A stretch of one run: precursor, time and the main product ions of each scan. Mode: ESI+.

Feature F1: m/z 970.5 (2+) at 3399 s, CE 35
1495.7 999
516.3 507
1366.0 445
1349.6 416
593.4 357
1495.1 342
687.5 291
825.2 282
617.1 278
808.4 278
1258.7 268
791.6 267
909.9 263
511.4 227
468.1 225
987.6 220
1224.3 207
572.4 205
772.4 180
918.7 157
495.4 156
391.5 151

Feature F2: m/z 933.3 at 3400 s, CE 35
628.2 999
771.8 576
838.4 512
272.0 342
585.4 341
821.7 290
479.6 253
781.4 199
647.1 196
726.4 195
337.3 161

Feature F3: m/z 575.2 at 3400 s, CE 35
413.3 999
557.4 528
285.2 494
556.3 464
265.1 358
411.3 339
427.2 314
227.2 309
392.7 300
439.3 248
229.1 222
429.3 220
203.0 219
495.1 212
255.1 211
201.1 205
539.4 204
173.0 203
321.2 192
197.1 192
213.3 185
267.0 180

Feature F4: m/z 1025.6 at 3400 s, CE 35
879.7 999
379.6 831
543.4 485
413.3 432
863.5 367
549.6 329
644.2 298
517.5 291
683.7 274
903.1 265
861.9 259
535.6 228
347.4 196
369.2 142
527.7 137
580.7 136
553.8 120
565.4 113
982.5 113
1007.3 105
737.5 97
898.7 84

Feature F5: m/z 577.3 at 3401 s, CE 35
559.4 999
431.3 604
395.2 597
415.4 482
430.6 325
267.1 323
285.3 315
413.4 315
298.3 273
303.3 261
229.2 257
558.2 256
541.3 245
414.5 215
412.7 188
215.2 186
239.3 184
270.5 182
237.1 182
281.3 175
523.3 168
307.2 156

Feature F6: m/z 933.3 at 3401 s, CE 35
525.4 999
757.0 335
607.1 305
915.3 192

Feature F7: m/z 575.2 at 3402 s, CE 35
413.3 999
557.3 727
429.1 579
556.5 524
283.2 382
411.3 368
215.1 322
539.2 319
285.1 306
211.1 272
397.3 253
412.4 238
349.1 229
197.0 222
199.1 204
229.2 194
329.4 176
439.3 164
175.3 164
445.7 151
267.4 150
250.7 148

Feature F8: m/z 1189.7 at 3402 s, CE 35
1056.0 999
1190.1 750
719.5 507
433.3 317

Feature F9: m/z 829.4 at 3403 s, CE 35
250.1 999
474.2 651
723.4 639
724.4 420
356.1 364
293.1 280
811.3 215
475.2 162
251.2 155
357.2 124
812.4 115
310.3 106
338.3 99
619.2 93
265.0 72
294.0 69
355.0 48
266.1 38
309.1 32
339.1 30
501.0 25
457.2 24

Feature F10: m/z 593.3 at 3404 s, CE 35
575.2 999
295.3 377
379.5 268
413.2 252
494.9 225
427.1 220
488.8 215
171.2 184
333.3 161
457.5 142
565.8 140
360.2 134
273.6 133
231.2 126
376.9 113
442.3 113
252.4 106
431.1 106
316.4 100
309.4 99
558.1 99
505.3 93

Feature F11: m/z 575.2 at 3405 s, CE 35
413.4 999
556.3 607
429.2 380
557.2 369
401.2 313
267.1 286
439.3 285
255.1 232
393.2 231
565.5 230
347.1 215
411.2 210
239.3 198
296.8 197
215.1 194
305.3 193
521.4 190
227.1 188
539.6 178
329.4 170
309.4 169
377.1 169

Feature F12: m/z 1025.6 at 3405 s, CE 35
1026.0 999
663.3 442
879.2 428
721.2 302
737.3 276
595.5 256
427.3 235
499.5 228
845.0 220
363.2 198
669.2 168
683.6 131
875.7 116
742.6 95
897.4 87

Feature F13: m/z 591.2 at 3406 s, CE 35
572.6 999
265.4 676
409.4 543
562.7 462
536.3 395
307.2 379
352.4 342
411.5 337
469.5 323
311.3 308
432.5 305
317.3 299
309.8 297
429.4 240
511.8 234
271.0 233
229.4 231
464.5 213
255.2 213
410.2 209
209.4 188
227.0 186

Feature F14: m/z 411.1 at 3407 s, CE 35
393.2 999
392.2 315
210.8 232
365.2 199
173.2 189
197.1 174
367.2 157
282.2 148
171.1 146
182.9 145
227.1 142
369.2 140
281.2 132
214.2 130
239.3 128
291.3 124
121.0 118
311.1 118
277.1 116
235.3 115
189.3 113
255.4 112

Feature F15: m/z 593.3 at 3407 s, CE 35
575.0 999
557.3 589
401.2 393
285.2 379
375.1 363
431.2 252
253.2 252
215.4 241
515.9 207
321.5 204
249.3 203
413.3 187
192.9 186
539.2 176
447.4 167
533.5 148
185.3 148
547.5 129
334.0 129
501.8 110
322.4 82

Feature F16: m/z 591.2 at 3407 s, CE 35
573.2 999
429.2 577
265.3 510
572.0 428
574.0 404
555.5 272
383.3 269
303.2 243
283.2 210
290.2 208
281.2 202
299.1 187
229.2 141
184.4 138
545.5 104
275.1 104
472.4 98
411.4 85
445.2 79
172.1 73
346.9 67
241.3 60

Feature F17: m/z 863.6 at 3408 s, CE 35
413.3 999
575.3 973
727.6 949
701.7 842
555.5 540
845.4 462
377.3 370
525.4 339
285.3 305
283.2 294
683.5 262
419.4 238
439.3 235
347.3 230
391.3 228
568.2 217
782.5 216
453.5 214
537.4 203
577.3 201
633.1 190
257.3 189

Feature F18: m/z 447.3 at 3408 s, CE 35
429.3 999
411.3 369
301.1 256
393.2 203
285.2 193
283.2 187
255.1 159
299.3 136
249.9 126
227.2 110
257.1 98
267.3 98
281.3 98
394.0 97
229.2 82
189.1 82
265.2 81
315.2 79
187.0 71
215.1 70
249.1 69
367.2 66

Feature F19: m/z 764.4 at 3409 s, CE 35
601.3 999
728.5 846
702.3 783
331.0 759
599.4 526
477.1 521
584.5 497
731.6 321
544.5 279

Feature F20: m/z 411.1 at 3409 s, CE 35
393.1 999
340.9 177
253.2 127
283.3 121
207.1 107
229.2 102
282.4 96
221.2 95
245.1 93
231.0 86
298.1 84
297.5 80
382.8 80
239.1 75
265.1 73
375.3 69
270.3 63
351.0 62
290.2 61
281.5 60
203.2 60
289.2 58

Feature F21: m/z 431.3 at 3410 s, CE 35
286.1 999
414.3 709
268.1 591
258.2 545
369.2 531
285.1 497
266.0 473
413.5 436
302.2 317
257.2 305
255.3 264
256.2 218
158.4 209
396.5 189
136.0 179
328.3 168
187.3 168
282.4 165
181.0 162
159.2 158
253.3 155
321.2 152

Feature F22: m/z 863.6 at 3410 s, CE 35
413.4 999
727.6 776
845.5 471
537.6 443
575.7 386
285.3 324
269.2 313
315.3 239
592.4 230
577.8 216
410.9 185
699.5 185
442.4 184
713.5 181
323.3 177
319.2 174
257.2 171
267.4 154
411.5 140
553.8 140
686.0 138
439.4 135

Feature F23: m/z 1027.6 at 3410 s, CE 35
992.4 999
990.7 961
1010.2 813
702.4 809
701.8 716
684.2 542
989.1 473
716.5 449
979.0 448
899.8 416
882.9 393
580.6 359
523.4 340
700.5 294
812.7 287
974.4 278
309.9 270
610.2 259
584.4 255
863.5 253
664.2 244
430.3 234

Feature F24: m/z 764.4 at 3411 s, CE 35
746.7 999
617.3 524

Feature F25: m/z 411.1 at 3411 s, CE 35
393.3 999
392.4 148
375.3 142
271.0 111
334.2 96
227.3 96
319.5 90
239.2 88
281.1 81
283.2 80
199.1 75
213.3 69
323.1 66
297.4 65
355.3 60
289.1 58
365.4 58
349.2 55
342.2 52
303.6 50
337.8 49
189.1 48

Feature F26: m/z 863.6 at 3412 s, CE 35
575.3 999
413.2 858
727.4 619
285.4 402
267.2 376
845.2 344
683.5 342
701.4 320
439.4 286
555.5 266
395.4 261
351.2 261
257.3 258
271.3 239
264.3 232
497.6 209
411.3 206
741.5 205
573.2 160
577.2 155
269.3 154
571.5 149

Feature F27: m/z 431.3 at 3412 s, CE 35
286.2 999
285.3 932
414.3 857
284.2 599
370.5 557
396.3 477
413.2 388
256.2 381
209.0 380
268.3 373
265.2 371
175.0 355
267.4 343
189.1 290
266.2 278
352.4 270
302.3 257
283.0 256
195.1 230
258.2 228
227.2 196
201.1 195

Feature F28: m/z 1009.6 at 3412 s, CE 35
575.4 999
1009.7 969
413.5 671
863.8 603
373.1 540
683.5 518
597.7 492
541.3 437
721.5 391
681.3 370
555.3 350
862.3 340
395.2 337
339.3 330
337.3 328
611.1 286
361.2 275
529.5 264
663.7 233
309.1 224
559.0 217
397.0 216

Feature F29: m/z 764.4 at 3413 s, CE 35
521.3 999
745.7 781
764.7 720
705.7 532
746.4 355

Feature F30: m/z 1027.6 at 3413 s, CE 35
701.5 999
1009.6 399
847.6 292
881.5 283
719.4 279
865.6 266
683.5 259
1008.7 219
829.7 190
864.5 181
847.0 176
700.6 170
863.3 159
973.6 135
1027.7 128
665.4 126
703.4 108
879.7 98
576.3 96
880.6 92
555.3 89
991.6 88

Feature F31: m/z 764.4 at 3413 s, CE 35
661.7 999
677.5 732
705.4 551
658.9 473
569.1 442
663.0 396
764.4 373
475.3 305
367.4 261
319.2 239

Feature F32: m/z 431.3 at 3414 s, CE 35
286.2 999
285.2 617
268.3 471
396.4 312
414.1 275
370.0 219
258.3 218
190.1 186
413.1 165
257.1 158
395.6 152
243.4 147
267.2 141
189.1 140
284.4 132
214.1 131
174.1 129
230.4 127
315.1 118
250.1 118
187.1 117
135.1 109

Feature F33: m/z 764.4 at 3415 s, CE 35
729.5 999
711.4 609
489.3 556
339.0 418
651.7 295
636.5 254
567.2 241
246.5 204
764.6 145

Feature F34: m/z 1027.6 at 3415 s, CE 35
701.6 999
683.6 754
865.6 600
1009.6 569
847.4 545
719.5 525
701.0 487
881.6 337
991.5 281
863.8 266
829.6 252
811.6 241
1008.9 228
864.5 182
703.6 169
665.4 162
738.3 151
973.7 151
413.2 141
553.6 127
576.6 126
879.3 119

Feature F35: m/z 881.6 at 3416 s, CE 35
701.6 999
719.5 376
863.4 369
683.5 300
700.7 153
862.4 126
639.6 111
553.2 90
665.5 89
555.5 82
845.5 74
718.4 53
573.6 50
735.4 49
351.3 42
657.6 42
571.5 42
664.8 41
682.7 37
699.5 33
473.4 32
430.2 32

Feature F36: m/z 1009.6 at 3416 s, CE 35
721.2 999
413.3 867
847.5 828
573.5 775
551.5 774
829.6 730
863.5 704
433.4 444
339.0 440
717.4 415
523.5 413
307.3 373
431.2 354
635.9 352
575.4 350
555.6 335
473.6 333
368.6 329
335.5 315
417.4 299
972.0 287
755.9 278

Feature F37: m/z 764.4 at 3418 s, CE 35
747.8 999
565.5 960
301.4 851
485.4 752
515.3 691
683.9 600
635.7 509
349.5 462
567.6 429
659.3 429
423.9 360
607.5 360
320.2 355
581.4 336
721.5 336
690.8 301
661.7 241
310.4 222
441.5 203

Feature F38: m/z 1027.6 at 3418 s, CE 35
701.6 999
847.5 650
865.6 388
1009.4 380
793.8 214
881.6 196
829.6 153
555.5 144
991.3 141
301.3 134
575.9 120
393.6 119
738.2 94
620.8 90
719.7 90
792.3 85
663.3 81
537.7 79
379.6 79
410.5 78
683.6 77
388.6 75

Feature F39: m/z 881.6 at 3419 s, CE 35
701.6 999
863.5 474
683.6 382
700.8 344
719.6 317
639.5 143
845.3 143
682.7 136
862.7 134
553.6 129
718.4 119
571.5 97
665.5 96
597.1 69
555.6 68
417.2 46
592.1 45
647.5 44
591.3 44
593.4 43
621.5 43
429.0 42

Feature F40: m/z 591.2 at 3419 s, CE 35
573.7 999
572.2 455
429.3 318
221.1 263
476.3 234
400.5 230
544.2 225
423.2 203
393.3 194
284.4 180
301.3 158
411.3 143
287.6 129
480.8 128
185.3 114
227.2 85
530.3 78
309.3 78
364.3 71
255.2 63

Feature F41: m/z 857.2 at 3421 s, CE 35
839.6 999
677.3 507
838.6 470
803.4 411
554.3 409
686.2 377
694.6 359
392.3 306
791.6 291
301.3 283
429.3 261
667.7 236
573.6 210
354.8 207
633.3 200
481.6 195
415.2 189
749.7 188
283.5 183
609.0 177
828.7 176
265.1 173

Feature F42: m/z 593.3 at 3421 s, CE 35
575.3 999
431.1 405
412.9 336
413.5 320
557.3 311
285.2 295
395.2 269
377.2 258
229.2 236
447.3 191
445.2 177
367.4 165
473.3 164
293.4 162
415.2 161
253.3 145
393.1 139
283.2 128
521.2 127
411.3 115
301.1 111
208.9 105

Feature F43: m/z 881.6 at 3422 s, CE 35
701.6 999
863.5 590
719.6 409
683.6 367
862.6 259
700.9 228
665.5 202
845.5 175
700.0 118
718.7 116
573.6 101
571.5 80
591.3 78
553.2 72
639.5 60
555.5 57
579.3 55
716.5 54
429.3 50
485.5 48
621.5 47
664.4 45

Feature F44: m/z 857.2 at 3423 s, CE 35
839.6 999
446.0 652
535.4 411
694.2 397
532.2 394
606.4 332
608.9 310
776.5 298
677.4 263
531.2 256
312.9 246
393.2 246
554.0 237
405.3 235
623.4 232
608.0 227
487.7 227
821.5 222
251.3 219
348.3 187
676.8 181
554.7 180

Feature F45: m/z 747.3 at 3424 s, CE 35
693.5 999
347.2 916
685.6 802
694.2 764
577.0 556
712.2 477
275.3 447
609.2 372
729.5 337
367.1 336
635.5 311
449.8 303
489.2 257
633.5 251
337.4 246
583.5 242
585.4 226
336.1 225
212.9 223
301.0 220
418.1 216
521.1 207

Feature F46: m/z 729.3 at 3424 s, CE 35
583.5 999
365.4 450
275.4 448
711.7 401
667.3 392
693.5 334
601.6 333
299.3 306
562.5 265
539.4 192
639.6 181
305.5 173
327.1 162
527.6 152
565.6 152
674.9 123
409.9 113
672.7 113
685.4 84

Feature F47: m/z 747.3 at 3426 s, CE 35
729.3 999
711.4 582
567.4 337
649.7 278
473.1 260
211.1 255
327.5 226
427.7 220
599.4 212
225.2 202
337.2 157
509.5 152
614.1 133
585.3 133
586.4 128
461.1 127
570.5 118
361.5 110
265.1 110
475.5 93
615.4 92
317.3 81

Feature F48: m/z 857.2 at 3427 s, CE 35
301.1 999
839.3 892
776.6 845
429.3 657
445.6 555
658.6 458
695.0 394
711.9 325
596.0 315
821.3 288
676.5 279
292.3 278
856.9 258
375.3 250
426.9 239
820.3 212
283.1 208
485.4 208
840.0 199
716.6 199
494.9 199
510.4 184

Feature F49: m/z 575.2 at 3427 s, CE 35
393.3 999
413.3 815
557.4 769
411.4 660
281.0 571
257.2 428
267.5 412
395.1 381
351.3 371
429.3 348
295.2 318
412.2 288
264.9 264
539.3 261
227.1 259
299.1 254
279.2 251
215.1 241
471.4 230
240.9 219
237.1 217
185.1 214

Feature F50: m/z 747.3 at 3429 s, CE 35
461.4 999
646.3 946
717.2 733
584.3 535
621.8 416
597.7 364
287.4 305
594.6 303
495.3 293
599.9 288
731.1 258
513.3 181

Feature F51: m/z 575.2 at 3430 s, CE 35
411.3 999
413.2 851
557.3 840
429.3 791
187.1 663
556.4 662
265.1 615
377.3 591
293.0 560
283.0 428
386.1 406
521.2 399
219.5 387
548.3 376
199.3 372
359.1 354
303.3 351
185.1 327
305.3 322
262.9 308
297.2 302
211.0 297

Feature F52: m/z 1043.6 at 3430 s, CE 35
1025.4 999
863.3 294
701.6 248
683.5 239
879.4 229
493.6 184
719.5 175
717.5 171
469.3 162
881.8 143
681.5 138
465.6 124
353.1 113
565.3 112
405.4 98
663.4 95
301.4 89
356.0 89
1011.2 87
461.2 87
864.0 85
589.7 84

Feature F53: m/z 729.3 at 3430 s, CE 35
711.3 999
428.4 883
645.9 662
461.3 641
683.5 594
655.5 553
240.9 518
263.5 341
417.5 333
665.6 333
615.7 242
209.5 227
531.5 197
669.5 150

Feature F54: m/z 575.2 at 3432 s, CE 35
557.4 999
539.3 402
265.3 370
429.4 346
413.4 312
556.4 303
283.1 277
411.1 259
393.6 228
267.3 217
311.3 186
226.9 176
201.1 175
199.2 171
457.2 170
349.2 168
547.5 166
209.3 164
323.0 162
175.0 148
263.2 145
213.2 141

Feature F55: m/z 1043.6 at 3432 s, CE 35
999.6 999
513.4 623
1025.6 557
542.5 550
1043.7 520
396.1 412
963.6 379
437.3 371
861.7 334
515.2 314
699.5 311
394.2 256
597.6 189
867.6 155
713.3 144
425.5 112

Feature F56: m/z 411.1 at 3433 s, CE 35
393.3 999
375.2 295
392.4 202
297.3 110
383.2 110
134.9 82
253.4 75
289.1 68
353.5 67
191.1 62
209.1 61
183.1 54
225.1 54
249.2 53
357.4 52
348.9 51
247.2 47
239.2 47
227.4 46
347.1 45
233.1 45
189.0 44

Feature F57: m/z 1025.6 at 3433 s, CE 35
561.2 999
431.6 799
991.1 756
701.4 710
591.5 687
863.3 424
405.3 387
445.7 337
827.8 324
845.6 317
791.1 301
989.8 290
471.2 288
681.4 274
1007.6 261
892.2 211
699.6 203
332.7 199
341.5 179
909.7 124
735.6 99

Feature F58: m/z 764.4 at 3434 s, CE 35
705.6 999
617.2 944
490.2 871
720.7 776
586.4 721
734.9 483
601.0 458
746.4 386

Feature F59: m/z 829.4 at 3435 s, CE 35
723.4 999
250.2 979
474.2 672
293.1 430
356.3 346
811.4 323
338.2 134
355.3 123
265.0 80
310.2 48
619.2 41
439.4 37
446.0 33
622.3 32
501.2 32
715.5 31
309.2 26
457.2 23
483.4 22
534.4 21
429.2 18
533.4 17

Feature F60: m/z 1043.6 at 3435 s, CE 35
1025.4 999
716.5 331

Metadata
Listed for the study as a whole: Daucus carota, Capsicum annuum, Malus pumila, Brassica oleracea var. italica
Instrument: LTQ-FT (Thermo Fisher Scientific)
Run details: tissue: fruit; isolate: KDRI2022_SE62_KP008; organism: Capsicum annuum
Project: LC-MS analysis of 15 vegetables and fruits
